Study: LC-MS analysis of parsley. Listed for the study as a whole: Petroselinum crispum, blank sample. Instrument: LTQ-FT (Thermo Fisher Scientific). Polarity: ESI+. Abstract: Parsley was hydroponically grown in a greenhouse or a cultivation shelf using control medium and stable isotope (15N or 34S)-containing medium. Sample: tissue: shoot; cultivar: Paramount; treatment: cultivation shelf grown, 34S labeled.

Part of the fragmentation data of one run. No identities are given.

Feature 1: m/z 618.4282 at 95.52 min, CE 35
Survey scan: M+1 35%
{"peaks": [[209.1990, 87], [221.1158, 116], [225.1288, 87], [233.2021, 100], [414.2588, 134], [431.4318, 155], [581.6216, 140], [582.4476, 487], [599.4668, 999], [600.5288, 538]]}

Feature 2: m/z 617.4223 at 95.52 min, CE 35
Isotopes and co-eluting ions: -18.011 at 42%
{"peaks": [[181.0977, 47], [223.0679, 57], [233.2254, 49], [275.2217, 46], [431.3792, 185], [525.1992, 57], [559.3959, 110], [581.5563, 117], [598.4985, 110], [599.5376, 999]]}

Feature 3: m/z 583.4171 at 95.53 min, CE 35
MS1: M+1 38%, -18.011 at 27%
{"peaks": [[221.1239, 74], [247.1310, 46], [357.2740, 56], [375.3154, 66], [415.4088, 45], [491.3466, 196], [525.5425, 54], [527.4533, 50], [547.4797, 129], [565.3878, 999]]}

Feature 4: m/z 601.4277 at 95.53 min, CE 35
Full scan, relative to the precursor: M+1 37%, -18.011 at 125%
{"peaks": [[221.1965, 139], [432.4341, 101], [491.2939, 112], [508.4503, 129], [509.5619, 107], [542.4785, 98], [564.9802, 170], [565.6415, 273], [582.5785, 367], [583.4802, 999]]}

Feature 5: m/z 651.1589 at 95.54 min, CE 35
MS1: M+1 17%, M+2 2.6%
{"peaks": [[271.1027, 999], [433.1765, 52], [475.1329, 38], [501.1533, 23], [519.2507, 683], [565.1800, 52]]}

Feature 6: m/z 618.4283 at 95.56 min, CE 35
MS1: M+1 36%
{"peaks": [[221.1786, 101], [225.0990, 81], [255.2259, 128], [383.3282, 110], [431.3582, 140], [432.5222, 88], [581.5748, 131], [582.5185, 551], [599.4861, 999], [600.4597, 570]]}

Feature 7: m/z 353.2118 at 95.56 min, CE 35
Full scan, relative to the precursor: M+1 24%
{"peaks": [[148.9584, 150], [163.0356, 161], [191.1266, 170], [203.0826, 728], [253.2541, 274], [255.1852, 999], [269.1641, 368], [271.1670, 253], [297.1521, 184], [335.2371, 588]]}

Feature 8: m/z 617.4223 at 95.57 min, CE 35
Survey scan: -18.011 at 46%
{"peaks": [[209.2181, 53], [221.2471, 51], [225.1245, 66], [233.1990, 53], [391.3040, 73], [431.4568, 174], [559.5192, 102], [581.5667, 137], [598.6408, 174], [599.5070, 999]]}

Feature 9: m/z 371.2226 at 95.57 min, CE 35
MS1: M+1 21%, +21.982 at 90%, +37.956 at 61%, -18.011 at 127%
{"peaks": [[133.0485, 70], [149.0481, 125], [165.0334, 295], [253.0184, 48], [263.1511, 45], [271.2078, 94], [297.2968, 124], [310.1492, 68], [353.2545, 999], [355.3495, 51]]}

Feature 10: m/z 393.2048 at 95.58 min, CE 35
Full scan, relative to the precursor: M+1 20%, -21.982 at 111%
{"peaks": [[148.8985, 21], [190.0954, 32], [203.0555, 24], [211.1378, 20], [225.0415, 20], [226.1622, 96], [295.2126, 45], [360.2843, 21], [375.0878, 300], [378.2754, 999]]}

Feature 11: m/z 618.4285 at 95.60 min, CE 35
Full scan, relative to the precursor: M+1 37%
{"peaks": [[225.2543, 112], [233.2020, 86], [365.3246, 77], [383.3156, 78], [414.4355, 111], [431.3815, 189], [581.6207, 117], [582.5521, 491], [599.4850, 999], [600.5438, 495]]}

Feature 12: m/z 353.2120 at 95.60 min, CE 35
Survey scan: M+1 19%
{"peaks": [[149.0943, 143], [163.0870, 178], [191.1148, 198], [203.1752, 719], [253.2263, 373], [255.2036, 999], [269.1543, 388], [271.1510, 288], [297.2802, 208], [335.3216, 652]]}

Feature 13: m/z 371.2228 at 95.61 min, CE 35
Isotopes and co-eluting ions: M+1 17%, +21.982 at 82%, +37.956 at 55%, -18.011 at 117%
{"peaks": [[165.0733, 234], [191.1877, 36], [205.1039, 46], [235.0018, 38], [253.1782, 30], [268.7611, 62], [271.2022, 62], [279.2246, 30], [353.3361, 999], [355.3205, 43]]}

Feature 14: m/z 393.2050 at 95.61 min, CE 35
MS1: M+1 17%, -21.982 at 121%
{"peaks": [[155.0146, 31], [226.0509, 74], [321.2437, 22], [335.3397, 22], [360.4062, 35], [365.1347, 57], [375.3839, 366], [378.2744, 999], [384.4137, 26]]}

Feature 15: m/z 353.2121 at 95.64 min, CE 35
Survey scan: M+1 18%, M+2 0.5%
{"peaks": [[149.0667, 182], [163.0958, 162], [191.1481, 190], [203.1646, 758], [253.2309, 357], [255.1998, 999], [269.2520, 420], [271.2468, 246], [297.1572, 212], [335.2857, 680]]}

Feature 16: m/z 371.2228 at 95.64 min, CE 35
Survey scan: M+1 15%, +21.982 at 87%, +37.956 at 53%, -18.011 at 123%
{"peaks": [[153.0701, 53], [165.0501, 281], [199.1324, 50], [205.1048, 53], [269.0775, 71], [271.0654, 164], [285.3302, 53], [352.2213, 265], [353.3168, 999], [355.2070, 116]]}

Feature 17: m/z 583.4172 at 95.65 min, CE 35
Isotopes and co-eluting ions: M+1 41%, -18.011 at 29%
{"peaks": [[221.0310, 139], [247.1808, 66], [275.2779, 82], [491.4694, 239], [492.4070, 76], [527.4755, 55], [547.5604, 137], [548.7024, 73], [565.4885, 999], [566.5427, 436]]}

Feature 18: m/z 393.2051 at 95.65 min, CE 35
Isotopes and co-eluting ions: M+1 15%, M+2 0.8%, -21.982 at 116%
{"peaks": [[226.0484, 44], [328.8701, 37], [339.1664, 42], [349.3168, 41], [357.3600, 71], [363.2420, 46], [365.3227, 181], [375.3556, 578], [378.2912, 999], [379.2019, 44]]}

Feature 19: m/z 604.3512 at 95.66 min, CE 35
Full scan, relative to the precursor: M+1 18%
{"peaks": [[291.2645, 100], [351.3874, 205], [369.3812, 532], [387.3553, 999], [405.3563, 689], [423.3372, 545], [562.8852, 100], [569.1644, 143], [585.6765, 193], [586.8692, 263]]}

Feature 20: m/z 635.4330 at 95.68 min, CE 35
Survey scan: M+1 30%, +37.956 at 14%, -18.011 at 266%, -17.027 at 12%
{"peaks": [[230.9790, 62], [316.9939, 89], [567.5724, 53], [570.7353, 50], [574.3482, 92], [599.3748, 132], [603.3704, 65], [604.4250, 71], [617.3148, 999], [618.3574, 142]]}

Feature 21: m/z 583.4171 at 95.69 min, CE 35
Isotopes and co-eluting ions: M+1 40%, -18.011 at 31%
{"peaks": [[209.1455, 82], [221.1919, 141], [225.1806, 87], [375.4048, 80], [403.4866, 93], [491.4360, 203], [492.3890, 88], [547.5377, 145], [565.4830, 999], [566.4622, 480]]}

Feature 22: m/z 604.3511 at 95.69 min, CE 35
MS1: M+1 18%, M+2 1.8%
{"peaks": [[291.3134, 119], [301.2977, 94], [309.2309, 151], [369.3481, 599], [387.4202, 999], [405.2748, 675], [423.4080, 550], [569.4140, 121], [585.5749, 320], [586.8354, 190]]}

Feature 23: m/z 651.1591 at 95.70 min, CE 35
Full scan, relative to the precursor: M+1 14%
{"peaks": [[271.1114, 999], [403.2308, 32], [433.1647, 45], [475.2150, 46], [519.1210, 624], [565.0500, 58]]}

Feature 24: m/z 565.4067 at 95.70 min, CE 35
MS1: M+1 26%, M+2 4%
{"peaks": [[209.1808, 45], [221.0934, 102], [247.1137, 51], [271.1330, 999], [345.3302, 51], [355.2957, 89], [357.3956, 92], [433.1906, 497], [473.4517, 160], [547.4349, 576]]}

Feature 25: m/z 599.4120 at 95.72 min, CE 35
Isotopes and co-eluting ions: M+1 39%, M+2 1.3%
{"peaks": [[221.1827, 303], [365.2037, 94], [387.4171, 94], [391.3558, 259], [419.4878, 102], [431.4356, 187], [507.3347, 272], [541.3918, 99], [563.4599, 205], [581.4269, 999]]}

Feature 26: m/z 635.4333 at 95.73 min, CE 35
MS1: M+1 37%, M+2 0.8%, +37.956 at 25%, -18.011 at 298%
{"peaks": [[451.2319, 86], [467.5483, 111], [505.4503, 97], [521.5790, 86], [580.7711, 140], [591.1865, 105], [599.3674, 408], [616.6234, 196], [617.5772, 999], [618.4337, 396]]}

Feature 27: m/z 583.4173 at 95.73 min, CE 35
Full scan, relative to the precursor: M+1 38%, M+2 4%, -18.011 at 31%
{"peaks": [[209.2072, 65], [221.1912, 91], [247.2151, 73], [361.3843, 63], [375.4451, 105], [491.4699, 286], [492.3208, 72], [547.4890, 133], [565.5120, 999], [566.4969, 515]]}

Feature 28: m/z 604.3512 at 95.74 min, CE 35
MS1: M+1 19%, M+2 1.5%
{"peaks": [[351.3023, 263], [369.3151, 511], [386.7971, 79], [387.4587, 565], [405.3151, 963], [423.3218, 999], [568.6664, 137], [569.3094, 233], [585.6074, 214], [586.7453, 213]]}

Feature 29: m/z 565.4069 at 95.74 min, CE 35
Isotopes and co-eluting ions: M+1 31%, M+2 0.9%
{"peaks": [[221.0995, 67], [237.2595, 85], [271.1226, 999], [329.1783, 99], [343.2356, 71], [357.4105, 80], [433.1398, 476], [473.4459, 190], [509.3610, 142], [547.4726, 466]]}

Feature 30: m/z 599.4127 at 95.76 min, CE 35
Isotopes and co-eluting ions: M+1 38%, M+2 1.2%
{"peaks": [[221.1468, 418], [299.2326, 132], [377.3058, 123], [387.4186, 151], [391.4700, 105], [419.3210, 145], [431.3545, 143], [507.5334, 359], [563.4498, 118], [581.5624, 999]]}

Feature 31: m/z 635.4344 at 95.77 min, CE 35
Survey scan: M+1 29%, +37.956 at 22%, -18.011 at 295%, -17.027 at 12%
{"peaks": [[331.3159, 143], [333.3586, 118], [389.3176, 134], [402.7341, 126], [431.1732, 110], [444.9040, 164], [598.6588, 204], [599.4736, 307], [616.4249, 143], [617.4552, 999]]}

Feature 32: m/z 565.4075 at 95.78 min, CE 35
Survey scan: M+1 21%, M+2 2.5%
{"peaks": [[271.1508, 999], [385.3386, 75], [397.2762, 75], [403.2773, 74], [433.1654, 685], [473.4313, 256], [509.5117, 105], [529.5400, 57], [546.9997, 115], [547.6006, 376]]}

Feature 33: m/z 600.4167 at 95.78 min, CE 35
{"peaks": [[221.1272, 157], [299.2848, 107], [415.8826, 135], [432.3332, 200], [507.7122, 138], [508.5908, 172], [542.4736, 108], [564.5544, 175], [581.4868, 437], [582.5394, 999]]}

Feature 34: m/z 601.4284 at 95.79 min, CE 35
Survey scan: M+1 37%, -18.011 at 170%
{"peaks": [[211.1166, 77], [285.1830, 68], [391.7532, 111], [509.3418, 100], [528.0022, 74], [543.5862, 92], [565.9601, 104], [566.6334, 157], [583.4764, 167], [584.5272, 999]]}

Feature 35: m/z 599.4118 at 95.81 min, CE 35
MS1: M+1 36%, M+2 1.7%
{"peaks": [[221.0765, 342], [377.4088, 125], [387.3755, 120], [391.3182, 167], [431.3734, 199], [507.3724, 256], [541.4199, 128], [563.4591, 177], [580.8046, 112], [581.4792, 999]]}

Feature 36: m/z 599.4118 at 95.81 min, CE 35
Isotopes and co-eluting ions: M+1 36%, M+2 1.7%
{"peaks": [[221.0242, 253], [247.2278, 109], [273.2071, 87], [325.3661, 89], [420.3649, 98], [507.4568, 197], [508.4057, 264], [564.4698, 161], [581.5275, 399], [582.4924, 999]]}

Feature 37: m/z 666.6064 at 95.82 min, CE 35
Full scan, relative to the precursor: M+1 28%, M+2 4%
{"peaks": [[303.2943, 572], [329.2977, 999], [559.8726, 547], [575.2947, 834], [599.5113, 519], [605.2372, 745], [605.8640, 544], [630.8439, 608], [648.2631, 632], [650.0551, 602]]}

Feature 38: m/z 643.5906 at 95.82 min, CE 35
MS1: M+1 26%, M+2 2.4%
{"peaks": [[389.1930, 126], [445.9423, 118], [479.2599, 779], [576.3089, 127], [597.1108, 175], [599.4932, 243], [601.4898, 117], [607.1863, 139], [611.2721, 222], [625.4261, 999]]}

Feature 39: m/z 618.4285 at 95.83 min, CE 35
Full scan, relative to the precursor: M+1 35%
{"peaks": [[227.0913, 180], [416.4133, 230], [429.1948, 171], [551.3918, 181], [566.3293, 297], [569.7690, 183], [583.5592, 443], [584.4671, 649], [601.8351, 852], [602.6318, 999]]}

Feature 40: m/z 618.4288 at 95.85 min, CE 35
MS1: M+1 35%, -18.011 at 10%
{"peaks": [[221.2000, 192], [255.2908, 152], [383.2518, 175], [400.2538, 149], [490.4365, 247], [568.4828, 310], [582.3103, 222], [583.5356, 856], [600.5092, 577], [601.5455, 999]]}

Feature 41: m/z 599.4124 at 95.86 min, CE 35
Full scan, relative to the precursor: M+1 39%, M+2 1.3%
{"peaks": [[221.0874, 506], [222.1177, 230], [299.3311, 129], [391.3491, 283], [392.2647, 150], [420.3167, 131], [508.4854, 232], [564.4952, 182], [581.7035, 289], [582.5098, 999]]}

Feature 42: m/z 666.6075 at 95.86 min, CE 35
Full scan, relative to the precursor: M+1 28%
{"peaks": [[307.3224, 291], [403.2922, 219], [483.1531, 200], [588.8846, 197], [618.0076, 266], [620.4963, 195], [630.5185, 245], [632.9299, 175], [648.5032, 999], [649.3098, 279]]}

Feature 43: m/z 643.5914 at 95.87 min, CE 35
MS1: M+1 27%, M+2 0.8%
{"peaks": [[372.2358, 301], [451.6854, 135], [479.3587, 414], [509.5460, 208], [519.2036, 142], [523.6150, 174], [549.4633, 183], [555.6404, 191], [569.2712, 165], [625.4342, 999]]}

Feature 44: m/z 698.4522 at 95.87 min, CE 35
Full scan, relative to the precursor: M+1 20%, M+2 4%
{"peaks": [[483.3897, 103], [501.4716, 999], [519.5132, 57], [599.6363, 81], [645.4861, 290], [652.5461, 36], [662.8326, 68], [666.2273, 37], [679.2896, 50], [680.0372, 55]]}

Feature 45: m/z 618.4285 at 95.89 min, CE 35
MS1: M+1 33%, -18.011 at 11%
{"peaks": [[221.1795, 319], [225.0912, 211], [311.3136, 193], [400.3725, 187], [415.4547, 212], [568.4531, 260], [582.7302, 351], [583.5922, 931], [600.7239, 999], [601.6351, 806]]}

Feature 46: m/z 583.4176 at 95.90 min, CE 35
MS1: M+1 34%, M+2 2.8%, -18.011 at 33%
{"peaks": [[221.1758, 106], [225.2057, 106], [357.4207, 94], [375.3875, 117], [403.4965, 76], [419.4124, 74], [491.5486, 295], [547.5233, 119], [564.7369, 178], [565.5508, 999]]}

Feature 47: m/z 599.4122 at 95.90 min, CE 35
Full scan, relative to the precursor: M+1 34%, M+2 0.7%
{"peaks": [[221.1653, 190], [223.2729, 113], [349.3488, 130], [361.3257, 153], [509.6094, 220], [544.6380, 110], [564.8914, 116], [565.6068, 329], [583.0072, 723], [583.6358, 999]]}

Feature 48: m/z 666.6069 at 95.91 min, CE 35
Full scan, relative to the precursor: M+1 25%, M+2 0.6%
{"peaks": [[387.4149, 148], [408.6783, 300], [528.6077, 148], [534.4911, 155], [581.5909, 130], [595.6471, 200], [610.5673, 191], [621.3036, 182], [648.6577, 999], [649.5309, 284]]}

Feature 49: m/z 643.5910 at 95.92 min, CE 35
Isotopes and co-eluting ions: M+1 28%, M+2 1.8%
{"peaks": [[400.0230, 388], [413.2877, 327], [448.2565, 288], [499.3186, 388], [588.8759, 368], [619.2029, 288], [624.1391, 428], [625.4954, 999], [626.1530, 539], [629.6451, 344]]}

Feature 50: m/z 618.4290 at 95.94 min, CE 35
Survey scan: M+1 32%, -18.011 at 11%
{"peaks": [[221.1311, 87], [225.1194, 87], [414.4909, 80], [431.3321, 168], [490.4673, 92], [559.5432, 120], [581.6168, 93], [582.5369, 352], [599.4670, 999], [600.3871, 416]]}

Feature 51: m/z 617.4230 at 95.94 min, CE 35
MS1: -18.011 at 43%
{"peaks": [[209.2015, 63], [221.2603, 73], [225.1814, 59], [377.2805, 77], [431.4106, 208], [525.4454, 67], [559.4758, 82], [581.4531, 131], [598.9785, 288], [599.6106, 999]]}

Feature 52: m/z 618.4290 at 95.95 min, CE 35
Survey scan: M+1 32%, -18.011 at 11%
{"peaks": [[209.0962, 218], [361.2051, 158], [383.2833, 203], [414.3450, 235], [415.3107, 221], [491.1774, 379], [582.5756, 479], [583.4812, 880], [600.6497, 999], [601.5326, 927]]}

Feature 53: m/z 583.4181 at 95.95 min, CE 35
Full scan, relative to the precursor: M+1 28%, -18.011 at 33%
{"peaks": [[221.2373, 116], [249.2345, 92], [385.4204, 83], [485.4637, 72], [491.4916, 292], [509.4587, 153], [525.6439, 75], [547.4344, 142], [564.5381, 72], [565.5347, 999]]}

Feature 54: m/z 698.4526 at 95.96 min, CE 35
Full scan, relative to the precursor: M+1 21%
{"peaks": [[483.5117, 57], [500.9609, 195], [501.5621, 999], [519.4364, 122], [599.6839, 77], [600.7172, 45], [645.5005, 401], [663.4669, 76], [679.7319, 36], [680.5725, 80]]}

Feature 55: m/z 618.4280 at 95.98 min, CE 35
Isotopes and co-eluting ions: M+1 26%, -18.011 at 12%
{"peaks": [[221.1497, 149], [233.1413, 124], [414.4544, 139], [431.4631, 172], [432.2892, 167], [559.4534, 137], [581.4163, 155], [582.5470, 602], [599.4767, 999], [600.4290, 833]]}

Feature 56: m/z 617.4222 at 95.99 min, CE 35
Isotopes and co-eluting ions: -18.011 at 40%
{"peaks": [[221.2065, 65], [223.1267, 48], [225.0678, 45], [321.3307, 42], [377.3393, 50], [391.3071, 47], [431.3034, 196], [559.5571, 98], [581.5836, 143], [599.3991, 999]]}

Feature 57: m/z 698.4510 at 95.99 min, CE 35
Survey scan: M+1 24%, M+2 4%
{"peaks": [[409.5000, 71], [483.5422, 148], [501.5159, 999], [519.3823, 127], [599.4519, 67], [600.6425, 38], [627.4877, 51], [645.5390, 317], [663.4162, 112], [679.4537, 48]]}

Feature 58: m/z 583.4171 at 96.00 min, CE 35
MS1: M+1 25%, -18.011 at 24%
{"peaks": [[221.1773, 69], [361.2727, 56], [473.4016, 61], [485.7481, 66], [491.5301, 557], [509.5695, 75], [521.3513, 73], [547.4537, 153], [564.5845, 120], [565.6068, 999]]}

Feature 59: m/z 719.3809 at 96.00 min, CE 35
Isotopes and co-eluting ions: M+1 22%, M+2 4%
{"peaks": [[441.3782, 389], [519.5504, 206], [563.5244, 151], [583.4926, 189], [584.3585, 302], [626.8408, 179], [675.1731, 160], [700.7141, 999], [701.5983, 304], [702.4241, 188]]}

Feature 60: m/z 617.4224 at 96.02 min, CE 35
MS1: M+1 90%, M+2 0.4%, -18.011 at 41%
{"peaks": [[209.1003, 38], [221.2335, 33], [225.2179, 49], [377.2550, 36], [431.4132, 167], [525.4190, 30], [541.5839, 32], [559.5217, 80], [581.5419, 99], [599.4593, 999]]}

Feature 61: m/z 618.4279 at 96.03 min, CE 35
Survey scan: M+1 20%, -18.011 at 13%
{"peaks": [[209.1032, 82], [221.0898, 120], [287.3250, 104], [383.3009, 80], [431.4716, 175], [432.3646, 161], [581.7296, 132], [582.4916, 461], [599.4506, 845], [600.5426, 999]]}

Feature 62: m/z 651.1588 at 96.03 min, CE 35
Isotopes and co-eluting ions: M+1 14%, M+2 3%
{"peaks": [[271.0551, 999], [433.1320, 55], [475.2245, 37], [519.1465, 765], [565.2263, 56], [633.1802, 40]]}

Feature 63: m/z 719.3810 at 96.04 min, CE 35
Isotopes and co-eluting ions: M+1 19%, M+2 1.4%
{"peaks": [[209.0893, 103], [441.4089, 383], [519.5245, 124], [557.2613, 155], [579.4406, 115], [584.4730, 291], [620.6473, 106], [675.3300, 514], [700.4609, 999], [701.4775, 203]]}

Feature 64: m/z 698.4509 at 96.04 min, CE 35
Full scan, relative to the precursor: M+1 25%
{"peaks": [[417.2185, 59], [501.4457, 999], [502.4819, 349], [519.4509, 67], [520.5557, 73], [600.6718, 95], [645.3668, 376], [646.4659, 198], [663.2642, 212], [681.5295, 77]]}

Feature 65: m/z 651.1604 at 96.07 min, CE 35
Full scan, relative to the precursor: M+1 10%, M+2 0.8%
{"peaks": [[271.0871, 999], [433.2231, 44], [475.1691, 21], [519.1464, 621], [565.2054, 53]]}

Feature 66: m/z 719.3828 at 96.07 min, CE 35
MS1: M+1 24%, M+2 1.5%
{"peaks": [[429.2120, 107], [441.3152, 565], [469.8439, 107], [491.5031, 94], [509.3931, 174], [584.4360, 227], [626.4805, 128], [661.4931, 127], [700.6569, 999], [701.4896, 293]]}

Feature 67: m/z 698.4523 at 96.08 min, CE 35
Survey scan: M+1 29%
{"peaks": [[409.4362, 54], [484.4776, 44], [501.3865, 999], [502.4705, 297], [519.4549, 124], [645.4545, 258], [646.4709, 117], [663.3515, 112], [664.5279, 97], [681.3588, 71]]}

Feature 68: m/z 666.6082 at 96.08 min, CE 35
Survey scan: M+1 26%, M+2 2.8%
{"peaks": [[287.1517, 999], [308.3194, 197], [423.4784, 184], [465.3098, 195], [487.7197, 192], [567.3729, 283], [624.6481, 187], [632.4576, 241], [649.2642, 512], [657.7040, 229]]}

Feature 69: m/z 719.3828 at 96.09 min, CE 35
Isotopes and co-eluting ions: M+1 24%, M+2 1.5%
{"peaks": [[441.3168, 999], [469.4449, 155], [517.6793, 101], [645.5065, 113], [660.5470, 103], [672.6013, 133], [674.5163, 137], [683.4150, 124], [701.5856, 624], [702.8024, 146]]}

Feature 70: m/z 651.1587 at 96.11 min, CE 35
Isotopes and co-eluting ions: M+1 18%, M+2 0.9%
{"peaks": [[271.0649, 999], [313.2338, 24], [433.2250, 53], [475.1111, 25], [519.2332, 691], [565.1385, 65], [632.6541, 20], [633.4991, 22]]}

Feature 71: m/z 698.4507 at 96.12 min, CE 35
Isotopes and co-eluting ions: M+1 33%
{"peaks": [[335.2088, 58], [483.4626, 72], [501.4922, 999], [502.5471, 197], [519.3940, 121], [645.5217, 342], [646.4805, 70], [663.5043, 86], [680.5377, 59], [681.4302, 82]]}

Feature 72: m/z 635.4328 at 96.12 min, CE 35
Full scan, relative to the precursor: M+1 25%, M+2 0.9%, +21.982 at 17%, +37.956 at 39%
{"peaks": [[279.1840, 93], [349.3969, 111], [385.0857, 88], [391.3118, 105], [536.3701, 170], [589.5001, 191], [599.5563, 250], [616.7311, 119], [617.4362, 999], [618.5147, 265]]}

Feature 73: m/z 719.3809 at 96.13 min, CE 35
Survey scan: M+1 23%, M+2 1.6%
{"peaks": [[275.3135, 101], [388.2327, 134], [393.2151, 109], [441.2695, 999], [485.2874, 112], [535.4798, 231], [585.0788, 156], [676.0770, 139], [689.4872, 110], [701.5026, 912]]}

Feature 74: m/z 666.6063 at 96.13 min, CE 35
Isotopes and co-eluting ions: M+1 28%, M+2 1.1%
{"peaks": [[233.0077, 148], [389.1322, 178], [407.1298, 195], [439.4425, 235], [491.0673, 188], [530.6475, 149], [535.2878, 524], [581.0693, 493], [631.7383, 291], [649.5682, 999]]}

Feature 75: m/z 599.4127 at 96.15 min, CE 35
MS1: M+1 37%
{"peaks": [[221.1573, 448], [299.2762, 105], [365.3738, 102], [377.3179, 101], [391.3279, 218], [419.3527, 122], [431.4409, 229], [507.4814, 434], [563.3779, 185], [581.4543, 999]]}

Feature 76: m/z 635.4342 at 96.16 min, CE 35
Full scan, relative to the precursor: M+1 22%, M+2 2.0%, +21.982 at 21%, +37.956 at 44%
{"peaks": [[293.2342, 91], [463.1285, 119], [477.8677, 179], [483.6921, 110], [547.4628, 98], [557.9868, 105], [561.4343, 182], [599.5058, 422], [617.2104, 999], [618.1512, 248]]}

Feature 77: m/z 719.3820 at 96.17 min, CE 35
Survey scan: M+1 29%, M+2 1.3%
{"peaks": [[351.3640, 100], [372.1012, 148], [441.2262, 999], [519.3436, 118], [535.2675, 368], [617.3204, 139], [669.7076, 123], [673.2899, 118], [701.8156, 473], [702.6475, 102]]}

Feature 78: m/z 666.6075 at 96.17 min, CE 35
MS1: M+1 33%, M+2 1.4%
{"peaks": [[244.2373, 162], [287.1118, 179], [293.0970, 180], [439.1218, 197], [535.1385, 223], [581.0872, 211], [621.4139, 338], [633.5517, 208], [636.6255, 182], [649.6069, 999]]}

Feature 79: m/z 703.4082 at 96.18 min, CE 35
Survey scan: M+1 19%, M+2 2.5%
{"peaks": [[425.3044, 999], [491.4575, 48], [519.5020, 853], [541.5745, 31], [685.4672, 43]]}

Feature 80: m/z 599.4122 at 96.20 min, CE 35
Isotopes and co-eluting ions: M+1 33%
{"peaks": [[221.1753, 324], [233.0158, 104], [365.3122, 92], [391.4238, 176], [419.4150, 138], [431.4224, 185], [507.4980, 360], [541.6021, 84], [563.4466, 97], [581.4186, 999]]}

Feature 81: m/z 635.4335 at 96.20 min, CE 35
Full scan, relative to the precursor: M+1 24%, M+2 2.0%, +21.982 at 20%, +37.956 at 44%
{"peaks": [[369.0408, 219], [436.9038, 104], [439.3447, 110], [467.5106, 139], [531.5356, 143], [548.2348, 111], [556.6202, 138], [599.3809, 598], [616.7162, 140], [617.5441, 999]]}

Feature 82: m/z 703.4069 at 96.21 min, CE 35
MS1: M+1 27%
{"peaks": [[425.3046, 999], [491.5150, 77], [519.4777, 697], [520.4598, 21], [685.2521, 40]]}

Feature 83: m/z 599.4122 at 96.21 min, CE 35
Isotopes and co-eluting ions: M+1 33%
{"peaks": [[221.1547, 258], [391.3613, 103], [432.3511, 133], [507.6176, 116], [508.5727, 266], [543.5742, 75], [564.4946, 137], [573.0516, 71], [581.5030, 254], [582.5540, 999]]}

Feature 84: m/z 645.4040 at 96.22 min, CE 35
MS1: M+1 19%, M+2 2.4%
{"peaks": [[369.3298, 165], [387.2365, 169], [443.2410, 129], [459.2589, 759], [460.4494, 146], [461.3730, 212], [591.4145, 125], [609.5306, 535], [626.7078, 155], [627.5063, 999]]}

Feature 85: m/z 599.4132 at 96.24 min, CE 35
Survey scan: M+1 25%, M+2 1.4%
{"peaks": [[221.1530, 500], [223.2603, 116], [387.4175, 93], [391.4740, 227], [419.4173, 128], [431.4202, 97], [507.4512, 379], [525.3831, 117], [541.4621, 89], [581.4731, 999]]}

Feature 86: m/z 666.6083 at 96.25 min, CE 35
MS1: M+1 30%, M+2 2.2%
{"peaks": [[386.1412, 638], [400.4874, 369], [435.7312, 393], [436.4055, 931], [609.6331, 408], [610.5690, 513], [630.2476, 761], [635.7529, 610], [648.0968, 999], [648.9971, 551]]}

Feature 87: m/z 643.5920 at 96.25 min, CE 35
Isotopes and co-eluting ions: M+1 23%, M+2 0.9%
{"peaks": [[224.9856, 250], [369.8195, 338], [399.4210, 189], [533.4173, 241], [559.4918, 225], [565.0841, 338], [611.3675, 277], [620.4496, 327], [625.5804, 999], [626.6289, 187]]}

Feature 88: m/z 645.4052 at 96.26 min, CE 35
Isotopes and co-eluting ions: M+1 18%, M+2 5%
{"peaks": [[241.0807, 79], [369.3629, 130], [395.1816, 86], [443.4460, 120], [459.3718, 491], [460.4723, 88], [461.3484, 209], [591.6082, 95], [609.5906, 348], [627.3773, 999]]}

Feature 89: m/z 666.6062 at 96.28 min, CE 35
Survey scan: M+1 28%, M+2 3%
{"peaks": [[287.0099, 618], [385.2674, 999], [444.8503, 372], [518.3475, 316], [560.8721, 311], [609.7254, 372], [631.1227, 352], [643.1340, 365], [646.4141, 314], [648.6585, 535]]}

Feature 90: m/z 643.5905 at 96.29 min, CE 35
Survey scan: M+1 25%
{"peaks": [[289.8481, 123], [373.1047, 191], [393.1700, 147], [395.8115, 114], [551.2665, 158], [589.4182, 175], [611.6249, 424], [615.2642, 132], [625.3217, 999], [625.9896, 241]]}

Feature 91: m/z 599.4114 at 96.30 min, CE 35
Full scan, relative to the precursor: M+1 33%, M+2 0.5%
{"peaks": [[221.1185, 248], [222.2219, 142], [237.2738, 93], [375.3497, 95], [391.3670, 159], [508.4672, 250], [515.4814, 89], [564.1356, 109], [581.6729, 191], [582.5728, 999]]}

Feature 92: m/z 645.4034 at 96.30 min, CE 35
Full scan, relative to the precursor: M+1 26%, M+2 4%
{"peaks": [[241.2320, 200], [369.3474, 362], [387.3309, 131], [443.4532, 263], [459.3241, 839], [460.3724, 134], [461.3978, 277], [511.3520, 115], [609.5427, 476], [627.4904, 999]]}

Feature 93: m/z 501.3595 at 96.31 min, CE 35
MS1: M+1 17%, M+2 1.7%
{"peaks": [[315.3925, 54], [349.1160, 63], [391.3879, 369], [403.3956, 131], [409.4511, 955], [427.3768, 162], [445.5337, 171], [447.4417, 63], [465.4035, 160], [483.4600, 999]]}

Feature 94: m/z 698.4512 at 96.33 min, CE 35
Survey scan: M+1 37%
{"peaks": [[335.3607, 32], [409.4589, 48], [483.5096, 135], [501.4355, 999], [519.5146, 66], [599.6182, 72], [645.4792, 432], [663.4565, 69], [679.7451, 61]]}

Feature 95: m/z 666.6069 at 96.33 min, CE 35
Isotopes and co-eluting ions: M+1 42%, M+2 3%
{"peaks": [[309.1935, 200], [385.4199, 243], [386.1941, 337], [522.3404, 517], [617.2974, 260], [624.8879, 653], [631.0719, 319], [648.0670, 999], [648.6702, 828], [657.3347, 259]]}

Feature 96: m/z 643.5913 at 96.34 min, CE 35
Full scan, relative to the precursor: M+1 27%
{"peaks": [[311.2643, 143], [335.3655, 224], [411.1038, 202], [475.3105, 139], [559.6480, 130], [568.7354, 112], [579.3979, 106], [597.3482, 119], [599.3038, 117], [625.5225, 999]]}

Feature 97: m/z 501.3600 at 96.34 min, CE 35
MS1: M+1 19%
{"peaks": [[225.1045, 63], [389.3787, 87], [391.4332, 428], [403.4215, 104], [409.3734, 999], [427.4713, 287], [445.4512, 113], [455.4824, 64], [465.5539, 90], [483.4219, 915]]}

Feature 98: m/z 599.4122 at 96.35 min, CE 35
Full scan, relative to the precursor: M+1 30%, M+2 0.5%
{"peaks": [[221.2082, 297], [222.2719, 139], [391.4641, 218], [415.3226, 150], [420.4424, 186], [432.3569, 119], [507.5164, 206], [508.4719, 285], [581.4939, 362], [582.4227, 999]]}

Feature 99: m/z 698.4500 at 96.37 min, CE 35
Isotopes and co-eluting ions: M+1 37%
{"peaks": [[409.4107, 51], [483.4510, 129], [501.4364, 999], [519.4575, 128], [599.5643, 48], [600.6639, 27], [627.4340, 31], [645.4058, 388], [663.3116, 123], [679.7722, 24]]}

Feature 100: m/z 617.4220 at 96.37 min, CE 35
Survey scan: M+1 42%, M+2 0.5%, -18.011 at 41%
{"peaks": [[221.0988, 82], [225.1974, 39], [391.4078, 49], [431.3090, 211], [499.4235, 44], [557.5623, 59], [559.5043, 95], [581.4349, 155], [598.6678, 169], [599.5120, 999]]}

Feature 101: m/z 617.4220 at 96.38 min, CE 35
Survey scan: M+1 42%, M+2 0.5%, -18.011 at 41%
{"peaks": [[225.2814, 85], [431.3972, 186], [446.2917, 108], [526.3864, 98], [559.5733, 80], [560.4707, 125], [564.4926, 81], [582.4315, 180], [599.7729, 999], [600.5639, 803]]}

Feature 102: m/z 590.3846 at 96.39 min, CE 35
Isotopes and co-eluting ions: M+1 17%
{"peaks": [[184.0679, 900], [259.1185, 30], [277.2102, 24], [501.0796, 24], [519.3093, 23], [530.9113, 29], [559.1923, 23], [571.4750, 153], [572.4645, 999], [573.3373, 121]]}

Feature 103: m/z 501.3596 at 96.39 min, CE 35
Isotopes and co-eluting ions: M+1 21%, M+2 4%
{"peaks": [[275.1844, 67], [391.4822, 367], [403.4008, 176], [409.4682, 999], [427.4740, 170], [445.4669, 181], [447.4538, 112], [465.5321, 122], [473.4684, 69], [483.4713, 819]]}

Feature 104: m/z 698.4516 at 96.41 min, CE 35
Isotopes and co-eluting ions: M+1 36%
{"peaks": [[241.2318, 47], [409.4462, 59], [483.4042, 86], [501.4366, 999], [519.4566, 122], [599.7171, 82], [627.4682, 25], [645.4807, 381], [663.3555, 86], [680.4510, 43]]}

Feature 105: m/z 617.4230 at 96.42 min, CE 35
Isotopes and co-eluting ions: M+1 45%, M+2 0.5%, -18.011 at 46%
{"peaks": [[225.1316, 57], [263.2354, 44], [365.3859, 43], [379.3517, 41], [391.2932, 59], [431.4753, 225], [525.3418, 40], [559.4453, 115], [581.4166, 164], [599.4505, 999]]}

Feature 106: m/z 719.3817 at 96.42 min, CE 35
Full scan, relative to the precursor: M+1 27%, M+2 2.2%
{"peaks": [[278.2316, 134], [441.3194, 618], [535.4219, 179], [583.4735, 502], [584.4347, 728], [620.4685, 175], [663.2669, 118], [687.4497, 133], [700.5576, 999], [701.4227, 261]]}

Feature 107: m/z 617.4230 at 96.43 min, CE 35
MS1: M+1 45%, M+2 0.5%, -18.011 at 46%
{"peaks": [[363.3024, 157], [432.3039, 208], [499.6769, 109], [559.4766, 159], [560.6537, 99], [572.1468, 87], [581.5202, 97], [582.5184, 222], [599.6232, 570], [600.5760, 999]]}

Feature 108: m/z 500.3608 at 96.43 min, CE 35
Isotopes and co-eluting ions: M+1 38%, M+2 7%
{"peaks": [[352.2065, 218], [369.2516, 334], [377.3347, 265], [380.8757, 275], [387.7465, 242], [405.3502, 955], [423.1731, 560], [453.9193, 219], [482.4598, 999], [483.3832, 376]]}

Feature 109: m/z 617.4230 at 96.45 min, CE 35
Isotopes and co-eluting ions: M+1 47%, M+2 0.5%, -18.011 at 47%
{"peaks": [[221.1970, 29], [233.0726, 27], [355.3492, 39], [377.4314, 69], [391.4106, 36], [431.4223, 195], [499.5240, 45], [559.5671, 98], [581.4331, 79], [599.4174, 999]]}

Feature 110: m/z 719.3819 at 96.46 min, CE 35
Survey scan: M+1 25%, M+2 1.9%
{"peaks": [[327.1188, 89], [441.1775, 301], [577.4997, 142], [583.2964, 341], [584.5023, 999], [585.7789, 97], [620.8448, 111], [675.1237, 103], [700.5265, 786], [701.3619, 202]]}

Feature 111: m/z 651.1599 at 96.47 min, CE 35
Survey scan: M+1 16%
{"peaks": [[271.0680, 999], [433.1286, 57], [475.2213, 35], [519.2083, 641], [565.1403, 63], [633.3931, 22]]}

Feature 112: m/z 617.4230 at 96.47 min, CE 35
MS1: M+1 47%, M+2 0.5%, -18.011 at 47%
{"peaks": [[255.2192, 74], [287.2223, 97], [431.4510, 85], [432.4784, 114], [499.5862, 104], [559.6774, 95], [581.8809, 131], [582.6016, 239], [599.5153, 577], [600.5820, 999]]}

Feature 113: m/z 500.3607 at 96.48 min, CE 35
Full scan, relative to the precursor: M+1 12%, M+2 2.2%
{"peaks": [[322.9954, 270], [387.0605, 531], [405.4778, 735], [406.8919, 337], [409.3413, 249], [423.3044, 829], [426.4697, 418], [439.9223, 249], [464.4818, 420], [482.4314, 999]]}

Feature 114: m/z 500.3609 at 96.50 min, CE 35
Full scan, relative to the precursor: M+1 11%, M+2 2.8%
{"peaks": [[219.2334, 132], [246.9931, 124], [250.2540, 49], [298.0979, 111], [387.2696, 488], [405.3950, 999], [408.7090, 90], [423.2937, 478], [481.3759, 83], [482.4263, 277]]}

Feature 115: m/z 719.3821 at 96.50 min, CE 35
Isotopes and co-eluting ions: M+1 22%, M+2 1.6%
{"peaks": [[426.3691, 123], [441.2473, 603], [463.4891, 138], [529.4302, 114], [557.5665, 177], [583.7397, 183], [584.5173, 952], [682.7583, 157], [700.5776, 999], [701.6127, 391]]}

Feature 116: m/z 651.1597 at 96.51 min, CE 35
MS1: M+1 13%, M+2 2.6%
{"peaks": [[271.0748, 999], [403.2685, 25], [433.1490, 55], [475.2571, 31], [519.2445, 623], [565.1259, 70], [632.3952, 23]]}

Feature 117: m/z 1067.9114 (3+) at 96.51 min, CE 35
{"peaks": [[669.3163, 691], [834.8466, 460], [835.7527, 643], [934.8391, 830], [955.0487, 572], [995.3740, 543], [1034.3813, 999], [1050.2396, 519], [1246.5864, 982], [1348.6188, 569]]}

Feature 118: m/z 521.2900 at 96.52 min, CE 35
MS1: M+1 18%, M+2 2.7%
{"peaks": [[270.3317, 803], [293.2705, 140], [296.3551, 999], [297.3666, 497], [298.2352, 163], [328.1574, 270], [429.7329, 93], [463.4360, 102], [502.5452, 225], [503.4874, 512]]}
